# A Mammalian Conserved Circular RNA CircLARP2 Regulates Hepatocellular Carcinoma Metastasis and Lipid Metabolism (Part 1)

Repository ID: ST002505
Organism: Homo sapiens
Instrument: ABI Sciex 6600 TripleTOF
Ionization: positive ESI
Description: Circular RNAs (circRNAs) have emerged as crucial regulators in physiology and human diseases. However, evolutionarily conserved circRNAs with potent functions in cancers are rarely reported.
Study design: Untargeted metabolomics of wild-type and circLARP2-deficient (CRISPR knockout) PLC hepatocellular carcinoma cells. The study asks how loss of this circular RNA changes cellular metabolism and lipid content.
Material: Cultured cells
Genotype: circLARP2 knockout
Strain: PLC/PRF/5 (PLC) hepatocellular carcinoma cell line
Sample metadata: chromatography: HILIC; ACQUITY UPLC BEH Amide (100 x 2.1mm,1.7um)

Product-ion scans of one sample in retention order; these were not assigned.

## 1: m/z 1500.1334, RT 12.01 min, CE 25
tall [above 30% of base peak]: 363.288,605.549 | medium [5-30%]: 391.319,392.291,613.554 | short [below 5%]: 364.259,365.304

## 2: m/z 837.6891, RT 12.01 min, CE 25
tall [above 30% of base peak]: 184.073 | medium [5-30%]: 86.097,146.982,654.550,778.542 | short [below 5%]: 185.077,632.568

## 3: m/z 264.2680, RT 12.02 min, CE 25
tall [above 30% of base peak]: 264.268 | short [below 5%]: 82.065

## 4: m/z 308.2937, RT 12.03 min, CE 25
tall [above 30% of base peak]: 308.294

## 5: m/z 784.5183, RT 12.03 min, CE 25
tall [above 30% of base peak]: 184.073 | medium [5-30%]: 643.565

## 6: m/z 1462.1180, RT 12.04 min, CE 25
tall [above 30% of base peak]: 605.549 | medium [5-30%]: 339.289,353.304,378.276 | short [below 5%]: 575.539

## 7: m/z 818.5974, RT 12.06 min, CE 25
tall [above 30% of base peak]: 184.073 | medium [5-30%]: 86.097,185.076,186.077,633.580,759.528 | short [below 5%]: 204.086

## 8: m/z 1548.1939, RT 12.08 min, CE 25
tall [above 30% of base peak]: 184.073 | medium [5-30%]: 802.630

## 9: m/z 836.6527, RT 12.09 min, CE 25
tall [above 30% of base peak]: 184.073 | medium [5-30%]: 86.097,146.981,631.564,653.547,777.539

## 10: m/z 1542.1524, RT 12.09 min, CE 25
tall [above 30% of base peak]: 184.073,605.549,655.564 | medium [5-30%]: 120.966,164.008,369.336,769.552,794.567,795.571,796.606

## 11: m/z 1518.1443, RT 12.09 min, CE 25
tall [above 30% of base peak]: 605.549,631.564 | medium [5-30%]: 184.073,772.611 | short [below 5%]: 265.252

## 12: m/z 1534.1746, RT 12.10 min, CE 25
tall [above 30% of base peak]: 184.073 | medium [5-30%]: 788.615

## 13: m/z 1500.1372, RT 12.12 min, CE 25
tall [above 30% of base peak]: 605.549 | medium [5-30%]: 184.073,363.289,364.260,391.319,392.290 | short [below 5%]: 606.552,613.553

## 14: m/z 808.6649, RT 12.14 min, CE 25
tall [above 30% of base peak]: 184.073,262.252,749.543 | medium [5-30%]: 86.097,146.981,264.268,280.263,625.538,628.602,790.654

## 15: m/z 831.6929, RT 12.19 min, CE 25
tall [above 30% of base peak]: 184.073

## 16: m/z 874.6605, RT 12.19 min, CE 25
tall [above 30% of base peak]: 184.073 | short [below 5%]: 86.097

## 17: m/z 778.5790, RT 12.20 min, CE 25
tall [above 30% of base peak]: 184.073 | medium [5-30%]: 185.076,186.077,387.288 | short [below 5%]: 86.097

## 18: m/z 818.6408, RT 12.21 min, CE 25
tall [above 30% of base peak]: 184.073 | medium [5-30%]: 633.580,818.652 | short [below 5%]: 86.097

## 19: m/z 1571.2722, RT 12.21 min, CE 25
tall [above 30% of base peak]: 184.073 | medium [5-30%]: 772.619 | short [below 5%]: 799.657

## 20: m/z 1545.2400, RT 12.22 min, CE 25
tall [above 30% of base peak]: 184.073 | medium [5-30%]: 772.619,773.624 | short [below 5%]: 185.076

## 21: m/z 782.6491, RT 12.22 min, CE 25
tall [above 30% of base peak]: 146.981,184.073,262.252,599.498 | medium [5-30%]: 86.097,185.076,390.307,391.311,577.517,723.494

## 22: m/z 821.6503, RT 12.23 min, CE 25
tall [above 30% of base peak]: 638.583,762.573,821.645 | medium [5-30%]: 86.097,146.981,184.073

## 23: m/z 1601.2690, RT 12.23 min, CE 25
tall [above 30% of base peak]: 184.073 | short [below 5%]: 86.097,185.076

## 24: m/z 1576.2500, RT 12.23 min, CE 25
tall [above 30% of base peak]: 184.073 | medium [5-30%]: 86.097,185.076 | short [below 5%]: 773.625,803.634,1576.252

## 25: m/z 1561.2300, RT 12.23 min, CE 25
tall [above 30% of base peak]: 184.073 | medium [5-30%]: 185.076 | short [below 5%]: 86.097,772.619,773.624,788.614,789.617

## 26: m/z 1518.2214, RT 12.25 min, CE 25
tall [above 30% of base peak]: 184.073 | medium [5-30%]: 746.604,772.619

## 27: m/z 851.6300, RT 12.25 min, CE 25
tall [above 30% of base peak]: 184.073 | medium [5-30%]: 86.097,146.981,185.076,668.567

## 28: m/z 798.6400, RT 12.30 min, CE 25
tall [above 30% of base peak]: 184.073 | medium [5-30%]: 798.636 | short [below 5%]: 657.580

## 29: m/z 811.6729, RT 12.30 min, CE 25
tall [above 30% of base peak]: 184.073 | medium [5-30%]: 86.097,146.981,162.955,185.077,628.532,752.514

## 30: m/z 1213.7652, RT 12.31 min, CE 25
tall [above 30% of base peak]: 1213.766 | short [below 5%]: 86.097,146.981,184.073,279.039,464.106,652.404,1010.688

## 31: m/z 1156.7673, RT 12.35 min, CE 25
tall [above 30% of base peak]: 1156.765 | medium [5-30%]: 994.713

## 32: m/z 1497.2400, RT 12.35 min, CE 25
tall [above 30% of base peak]: 184.073 | medium [5-30%]: 185.076,748.619,749.623,1497.237

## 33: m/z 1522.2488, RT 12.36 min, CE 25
tall [above 30% of base peak]: 184.073 | medium [5-30%]: 748.620,774.635 | short [below 5%]: 1522.246

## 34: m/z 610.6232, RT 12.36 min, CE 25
tall [above 30% of base peak]: 281.295,282.278,299.305,309.326,310.310,327.336,355.069,565.565 | medium [5-30%]: 85.102,262.252

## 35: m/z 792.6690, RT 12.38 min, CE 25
tall [above 30% of base peak]: 184.073,264.268 | medium [5-30%]: 252.268,282.278,612.606,630.617,792.657

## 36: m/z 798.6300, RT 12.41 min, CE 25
tall [above 30% of base peak]: 184.073 | medium [5-30%]: 798.635

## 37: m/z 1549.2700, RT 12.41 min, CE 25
tall [above 30% of base peak]: 184.073 | medium [5-30%]: 185.076,774.635,775.638

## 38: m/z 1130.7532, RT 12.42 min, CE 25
tall [above 30% of base peak]: 1130.750 | medium [5-30%]: 968.698

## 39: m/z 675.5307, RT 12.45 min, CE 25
tall [above 30% of base peak]: 675.533 | short [below 5%]: 184.073

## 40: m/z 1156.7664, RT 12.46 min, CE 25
tall [above 30% of base peak]: 1156.766 | medium [5-30%]: 994.714

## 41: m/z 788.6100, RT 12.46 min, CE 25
tall [above 30% of base peak]: 184.073 | medium [5-30%]: 788.614

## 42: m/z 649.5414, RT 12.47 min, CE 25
tall [above 30% of base peak]: 264.268,265.271

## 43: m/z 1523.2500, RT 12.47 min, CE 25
tall [above 30% of base peak]: 184.073 | medium [5-30%]: 185.076,748.619,749.623,774.635,775.639 | short [below 5%]: 1523.249

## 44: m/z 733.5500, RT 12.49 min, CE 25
tall [above 30% of base peak]: 184.073 | medium [5-30%]: 185.076,733.557

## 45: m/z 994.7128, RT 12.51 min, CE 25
tall [above 30% of base peak]: 994.713 | short [below 5%]: 86.097,184.073,365.105,591.571,737.542,796.614,832.664,858.589,926.577

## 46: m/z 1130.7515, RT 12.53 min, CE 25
tall [above 30% of base peak]: 1130.750 | medium [5-30%]: 968.699

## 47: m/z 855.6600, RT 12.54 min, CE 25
tall [above 30% of base peak]: 184.073 | medium [5-30%]: 185.076,855.667

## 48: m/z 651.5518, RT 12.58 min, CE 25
tall [above 30% of base peak]: 651.551

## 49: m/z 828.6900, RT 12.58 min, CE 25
tall [above 30% of base peak]: 184.073 | medium [5-30%]: 185.076,648.627

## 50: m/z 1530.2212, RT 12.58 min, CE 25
tall [above 30% of base peak]: 184.073 | medium [5-30%]: 774.524,800.671

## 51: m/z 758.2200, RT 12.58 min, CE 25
tall [above 30% of base peak]: 184.073,299.061,359.028 | medium [5-30%]: 149.045,167.055,239.094,355.069,368.323,415.036,429.088

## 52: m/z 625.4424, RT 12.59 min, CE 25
tall [above 30% of base peak]: 625.440 | short [below 5%]: 485.286,607.615

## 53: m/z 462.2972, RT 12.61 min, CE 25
tall [above 30% of base peak]: 155.010,265.252,308.293,462.295 | medium [5-30%]: 85.956,247.241,307.953,339.289,419.253,448.145

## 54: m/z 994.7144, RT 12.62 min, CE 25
tall [above 30% of base peak]: 994.712 | short [below 5%]: 832.659

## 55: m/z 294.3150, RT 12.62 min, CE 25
tall [above 30% of base peak]: 294.315 | short [below 5%]: 84.081

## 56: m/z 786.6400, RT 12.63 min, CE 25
tall [above 30% of base peak]: 184.073

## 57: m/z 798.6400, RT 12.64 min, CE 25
tall [above 30% of base peak]: 184.073 | medium [5-30%]: 798.635 | short [below 5%]: 657.579

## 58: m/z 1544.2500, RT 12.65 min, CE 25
tall [above 30% of base peak]: 184.073 | medium [5-30%]: 185.076 | short [below 5%]: 814.687

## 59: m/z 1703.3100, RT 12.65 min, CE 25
tall [above 30% of base peak]: 264.268,339.289,392.291,630.617,631.620 | medium [5-30%]: 265.272,340.292,612.606,954.722,955.724

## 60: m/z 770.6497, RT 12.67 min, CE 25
tall [above 30% of base peak]: 184.073 | medium [5-30%]: 86.097,250.252,711.527 | short [below 5%]: 146.981,236.236,264.268

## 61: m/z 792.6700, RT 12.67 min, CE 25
tall [above 30% of base peak]: 184.073,264.268 | medium [5-30%]: 185.076,186.077,252.268,612.606 | short [below 5%]: 282.279

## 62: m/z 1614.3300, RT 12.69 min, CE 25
tall [above 30% of base peak]: 184.073 | medium [5-30%]: 185.076,800.651,801.655

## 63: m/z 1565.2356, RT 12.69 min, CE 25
tall [above 30% of base peak]: 184.073,652.599,776.591,835.664 | medium [5-30%]: 86.097,146.982,185.076

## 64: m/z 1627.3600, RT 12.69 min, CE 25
tall [above 30% of base peak]: 184.073 | medium [5-30%]: 185.076,813.682,814.685

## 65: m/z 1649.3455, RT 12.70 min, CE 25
tall [above 30% of base peak]: 652.599,653.602,776.591,777.594,835.664,836.667 | medium [5-30%]: 86.097,146.981,184.073,198.089

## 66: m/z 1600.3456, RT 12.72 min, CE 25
tall [above 30% of base peak]: 184.073 | short [below 5%]: 787.667,813.682

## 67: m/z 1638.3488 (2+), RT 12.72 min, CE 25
tall [above 30% of base peak]: 184.073 | medium [5-30%]: 86.097,104.107,198.088,776.590,825.168,825.662,835.663,1232.001,1638.328

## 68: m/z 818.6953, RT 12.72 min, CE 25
tall [above 30% of base peak]: 184.073 | medium [5-30%]: 185.076,186.077

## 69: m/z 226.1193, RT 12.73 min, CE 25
tall [above 30% of base peak]: 184.073,226.120 | medium [5-30%]: 86.097,125.000

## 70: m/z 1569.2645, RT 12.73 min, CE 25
tall [above 30% of base peak]: 184.073 | medium [5-30%]: 813.682

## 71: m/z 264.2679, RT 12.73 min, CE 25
tall [above 30% of base peak]: 264.268 | short [below 5%]: 82.065

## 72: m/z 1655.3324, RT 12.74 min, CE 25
tall [above 30% of base peak]: 184.073 | medium [5-30%]: 842.661 | short [below 5%]: 813.682

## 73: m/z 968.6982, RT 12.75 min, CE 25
tall [above 30% of base peak]: 968.697 | short [below 5%]: 806.642

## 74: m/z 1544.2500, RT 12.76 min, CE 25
tall [above 30% of base peak]: 184.073 | medium [5-30%]: 185.076

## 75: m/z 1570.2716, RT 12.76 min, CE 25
tall [above 30% of base peak]: 184.073 | medium [5-30%]: 185.076 | short [below 5%]: 814.686

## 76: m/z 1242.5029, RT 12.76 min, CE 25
tall [above 30% of base peak]: 652.598,653.602,776.591,777.594,835.663,836.667 | medium [5-30%]: 86.097,146.981,184.073,837.670

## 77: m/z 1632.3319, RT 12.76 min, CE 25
tall [above 30% of base peak]: 184.073 | medium [5-30%]: 86.097,185.076 | short [below 5%]: 186.077,816.648

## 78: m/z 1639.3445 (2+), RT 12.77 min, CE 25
tall [above 30% of base peak]: 184.073 | medium [5-30%]: 86.097,104.107,185.076,198.088,826.662,1639.326 | short [below 5%]: 813.683,835.666

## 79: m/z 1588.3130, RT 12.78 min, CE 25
tall [above 30% of base peak]: 184.073 | medium [5-30%]: 185.076

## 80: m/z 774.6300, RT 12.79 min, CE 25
tall [above 30% of base peak]: 184.073 | medium [5-30%]: 774.635

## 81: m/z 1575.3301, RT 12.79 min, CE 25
tall [above 30% of base peak]: 184.073 | medium [5-30%]: 185.076 | short [below 5%]: 787.667,788.670

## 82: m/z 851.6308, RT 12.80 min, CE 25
tall [above 30% of base peak]: 184.073,792.565 | medium [5-30%]: 86.097,162.955,185.076,668.572

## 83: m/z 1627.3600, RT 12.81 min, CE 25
tall [above 30% of base peak]: 184.073 | medium [5-30%]: 185.076 | short [below 5%]: 813.682,814.686

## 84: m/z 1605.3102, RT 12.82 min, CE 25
tall [above 30% of base peak]: 184.073 | medium [5-30%]: 185.076 | short [below 5%]: 817.649

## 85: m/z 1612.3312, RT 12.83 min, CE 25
tall [above 30% of base peak]: 184.073 | medium [5-30%]: 86.097,104.107,185.076,198.088,626.582,750.575,809.649,810.652 | short [below 5%]: 751.578

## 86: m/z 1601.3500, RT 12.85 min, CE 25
tall [above 30% of base peak]: 184.073 | medium [5-30%]: 185.076

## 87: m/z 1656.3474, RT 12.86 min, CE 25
tall [above 30% of base peak]: 184.073 | medium [5-30%]: 185.076 | short [below 5%]: 86.097

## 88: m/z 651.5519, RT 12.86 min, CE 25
tall [above 30% of base peak]: 651.549 | short [below 5%]: 284.294,633.635

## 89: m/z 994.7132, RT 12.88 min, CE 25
tall [above 30% of base peak]: 994.712 | short [below 5%]: 184.072,832.655

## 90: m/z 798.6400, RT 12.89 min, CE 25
tall [above 30% of base peak]: 184.073 | medium [5-30%]: 369.336,657.581,798.641 | short [below 5%]: 86.097

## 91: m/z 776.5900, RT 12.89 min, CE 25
tall [above 30% of base peak]: 184.073,652.599,776.591 | medium [5-30%]: 146.981,185.076

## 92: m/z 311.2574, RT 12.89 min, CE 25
tall [above 30% of base peak]: 311.258 | medium [5-30%]: 81.070,83.086,95.086,97.101,109.101,121.101,123.117,135.117,149.132

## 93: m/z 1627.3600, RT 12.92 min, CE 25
tall [above 30% of base peak]: 184.073 | medium [5-30%]: 185.076 | short [below 5%]: 813.683,814.685

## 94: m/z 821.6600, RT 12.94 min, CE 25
tall [above 30% of base peak]: 184.073 | medium [5-30%]: 185.076,821.664 | short [below 5%]: 86.097,762.568

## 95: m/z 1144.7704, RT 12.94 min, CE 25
tall [above 30% of base peak]: 1144.766 | medium [5-30%]: 982.715

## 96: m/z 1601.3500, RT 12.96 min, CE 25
tall [above 30% of base peak]: 184.073 | short [below 5%]: 185.077

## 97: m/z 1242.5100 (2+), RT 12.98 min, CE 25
tall [above 30% of base peak]: 652.599,776.591,777.595,835.664,836.668 | medium [5-30%]: 86.097,146.981,184.073,653.602,837.668

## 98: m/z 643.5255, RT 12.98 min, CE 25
tall [above 30% of base peak]: 643.518 | short [below 5%]: 83.085,97.100,339.288,361.271

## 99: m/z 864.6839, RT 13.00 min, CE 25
tall [above 30% of base peak]: 146.981,184.073,681.578,805.569 | medium [5-30%]: 86.097,659.596

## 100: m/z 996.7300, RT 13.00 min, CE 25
tall [above 30% of base peak]: 996.728 | short [below 5%]: 184.073,834.679

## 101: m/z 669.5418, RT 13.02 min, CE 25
tall [above 30% of base peak]: 669.540 | short [below 5%]: 264.268,282.278,283.282,300.288,301.294,339.288,387.288,633.639,651.646

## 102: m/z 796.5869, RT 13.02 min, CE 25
tall [above 30% of base peak]: 164.008,184.073,737.543,796.591 | medium [5-30%]: 86.097,120.966,146.981,633.580,655.562,753.539

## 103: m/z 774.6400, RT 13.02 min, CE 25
tall [above 30% of base peak]: 184.073,633.580 | medium [5-30%]: 774.641

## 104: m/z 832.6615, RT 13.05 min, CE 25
tall [above 30% of base peak]: 832.660 | short [below 5%]: 184.073

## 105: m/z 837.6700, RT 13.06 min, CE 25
tall [above 30% of base peak]: 654.612,778.603,837.678 | medium [5-30%]: 86.096,146.981,184.073,653.604 | short [below 5%]: 632.632,777.596

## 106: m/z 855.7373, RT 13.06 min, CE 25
tall [above 30% of base peak]: 184.073,264.268 | medium [5-30%]: 185.076,252.268,282.278,612.607,630.616,792.669 | short [below 5%]: 265.272,796.576

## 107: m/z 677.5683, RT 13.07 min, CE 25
tall [above 30% of base peak]: 677.562

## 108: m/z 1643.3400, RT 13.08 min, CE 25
tall [above 30% of base peak]: 832.661,833.664

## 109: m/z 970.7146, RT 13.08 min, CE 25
tall [above 30% of base peak]: 970.713 | short [below 5%]: 184.073,808.661

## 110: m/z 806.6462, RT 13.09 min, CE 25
tall [above 30% of base peak]: 806.645 | short [below 5%]: 184.073,387.289

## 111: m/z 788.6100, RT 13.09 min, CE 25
tall [above 30% of base peak]: 184.073 | medium [5-30%]: 185.076

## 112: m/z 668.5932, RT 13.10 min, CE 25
tall [above 30% of base peak]: 668.593

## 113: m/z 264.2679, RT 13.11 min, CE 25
tall [above 30% of base peak]: 264.268 | short [below 5%]: 82.065

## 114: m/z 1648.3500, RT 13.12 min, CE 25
tall [above 30% of base peak]: 654.614,655.620,778.606,779.610,837.679,838.683 | medium [5-30%]: 86.097,146.982,184.073,836.669

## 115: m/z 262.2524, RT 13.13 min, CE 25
tall [above 30% of base peak]: 262.252 | short [below 5%]: 82.065

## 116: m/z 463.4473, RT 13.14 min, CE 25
tall [above 30% of base peak]: 463.447 | short [below 5%]: 407.386

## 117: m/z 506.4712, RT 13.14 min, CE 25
tall [above 30% of base peak]: 506.471

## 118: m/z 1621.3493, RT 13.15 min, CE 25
tall [above 30% of base peak]: 654.614,778.606,837.680 | medium [5-30%]: 86.097,146.981,184.073,264.268,628.601,752.592,811.664
